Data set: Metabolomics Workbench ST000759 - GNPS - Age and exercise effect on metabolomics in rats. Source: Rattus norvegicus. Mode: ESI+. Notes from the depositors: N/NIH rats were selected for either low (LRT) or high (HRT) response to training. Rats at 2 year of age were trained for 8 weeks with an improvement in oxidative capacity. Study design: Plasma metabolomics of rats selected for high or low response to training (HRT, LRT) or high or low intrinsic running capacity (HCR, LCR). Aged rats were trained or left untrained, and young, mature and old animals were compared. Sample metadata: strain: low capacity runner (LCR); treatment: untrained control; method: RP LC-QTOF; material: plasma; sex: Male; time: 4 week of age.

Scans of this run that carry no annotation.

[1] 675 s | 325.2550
strong (>30%): 88.1136
medium (5-30%): 84.0835 180.1767 208.1693 223.1059 224.1472 238.1542 242.1852 264.9990 308.2579

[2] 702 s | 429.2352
strong (>30%): 429.2400
medium (5-30%): 165.0897
weak (<5%): 88.1133 89.1143 102.1279 103.1305 368.9717 369.1073 371.1597 383.3297

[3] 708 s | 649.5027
strong (>30%): 562.3975 649.5005
medium (5-30%): 88.1136

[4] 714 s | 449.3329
strong (>30%): 59.0634 449.3386
weak (<5%): 88.1133 102.1281 350.3394

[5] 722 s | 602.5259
strong (>30%): 88.1129
medium (5-30%): 133.0846 416.2562 417.2599 525.2144
weak (<5%): 177.1087 212.1166 384.3162 385.3274 555.2629

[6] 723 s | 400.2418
strong (>30%): 88.1127 400.2476
weak (<5%): 102.1295 313.1813 339.9716 340.1569 383.2765

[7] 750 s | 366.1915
strong (>30%): 88.1131 279.0924
medium (5-30%): 201.0469
weak (<5%): 203.0522 204.0549

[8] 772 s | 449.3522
strong (>30%): 59.0631
weak (<5%): 88.1129 102.1288 350.3374

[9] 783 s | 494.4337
strong (>30%): 102.1286 103.1319
medium (5-30%): 88.1136 104.1349
weak (<5%): 60.0835 407.2353

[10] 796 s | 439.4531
strong (>30%): 88.1134 439.4588
medium (5-30%): 89.1171 102.1286 338.2047 352.2195 352.3537
weak (<5%): 352.1866 357.1494 379.2073

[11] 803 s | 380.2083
strong (>30%): 102.1285 279.0926
medium (5-30%): 88.1133 195.1228 201.0472 259.9385 363.3099
weak (<5%): 251.0436 319.8788 319.9997

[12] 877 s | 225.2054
strong (>30%): 102.1284
medium (5-30%): 60.0835 88.1133 165.0024 183.1145 225.2092
weak (<5%): 104.9923 141.0672 165.0664 166.0829

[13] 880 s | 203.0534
strong (>30%): 203.0524
medium (5-30%): 82.9993 101.0090 101.9520 102.0909 102.1276 143.0552
weak (<5%): 60.0458 142.9750 161.0977

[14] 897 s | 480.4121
strong (>30%): 88.1130 89.1158
weak (<5%): 90.1193

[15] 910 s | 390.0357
strong (>30%): 88.1138 294.9149 304.9698 312.9319 329.8596 346.0171
medium (5-30%): 102.1289 264.0187 329.8953 329.9576

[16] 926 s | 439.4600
strong (>30%): 88.1131 439.4608
medium (5-30%): 102.1292 352.1967 352.3535
weak (<5%): 269.1671 338.2217 357.1499 379.1538 422.3496

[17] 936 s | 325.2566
strong (>30%): 88.1131
medium (5-30%): 208.1693 238.1542 242.1846 264.9949
weak (<5%): 84.0819 102.1293 223.1070 224.1341 266.1841

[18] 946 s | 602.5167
strong (>30%): 88.1131 602.5108
medium (5-30%): 212.1174 417.2624
weak (<5%): 133.0858 413.2715 416.2561 439.3274 525.2149 585.4297

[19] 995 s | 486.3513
strong (>30%): 88.1130 486.3551
weak (<5%): 59.0635 102.1273 269.1031 399.2441 425.9786 426.1811 451.3993 469.4296

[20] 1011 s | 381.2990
strong (>30%): 381.2957
medium (5-30%): 88.1133 102.1280 260.9562 280.0963 320.9431
weak (<5%): 103.1318 280.2025 294.1819 321.2177

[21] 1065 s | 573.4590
strong (>30%): 573.4626
medium (5-30%): 59.0623 453.1802
weak (<5%): 88.1151 261.1077 415.2705 513.1842 513.2136 513.2465

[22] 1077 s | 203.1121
strong (>30%): 82.9990 101.0096 143.0554
medium (5-30%): 143.0195 161.0697 186.1142 203.1133
weak (<5%): 102.1269 111.0045 143.0775

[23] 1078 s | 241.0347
strong (>30%): 180.9778
medium (5-30%): 98.9745
weak (<5%): 86.0434 127.0832 128.0906 139.9983 181.0116 182.9024 196.9188 199.1443

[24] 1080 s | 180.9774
strong (>30%): 61.0674 121.1219 180.9764
medium (5-30%): 79.0785 98.0576 98.9714 102.9683 103.1143 123.0805 139.0507

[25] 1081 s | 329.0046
strong (>30%): 98.9851 174.9918 252.9983 329.0061
medium (5-30%): 80.9762 176.9886 251.0014 268.9832 284.1841
weak (<5%): 208.9705

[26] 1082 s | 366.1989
strong (>30%): 88.1135 279.0927 366.2032
medium (5-30%): 201.0438
weak (<5%): 127.0888 223.1015 306.0374 324.1811 331.2432 331.2881

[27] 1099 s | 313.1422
strong (>30%): 91.0554 149.0230 313.1444
medium (5-30%): 205.0850
weak (<5%): 65.0415 121.0283 228.9041 239.0711 253.0408 296.1875

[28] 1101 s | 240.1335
strong (>30%): 127.0870 240.1354
medium (5-30%): 85.0411 156.0747 180.9781 195.1219 198.0888 198.1215 223.1142 223.1630

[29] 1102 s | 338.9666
strong (>30%): 158.9962 256.9615 338.9668
medium (5-30%): 98.9769 159.0323 174.9395 219.0181 219.0548 219.0903 279.0825

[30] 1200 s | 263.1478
strong (>30%): 82.9990 101.0089 143.0547 203.1120
medium (5-30%): 101.9498 104.9925 143.0185 161.0657 203.0748
weak (<5%): 162.0068
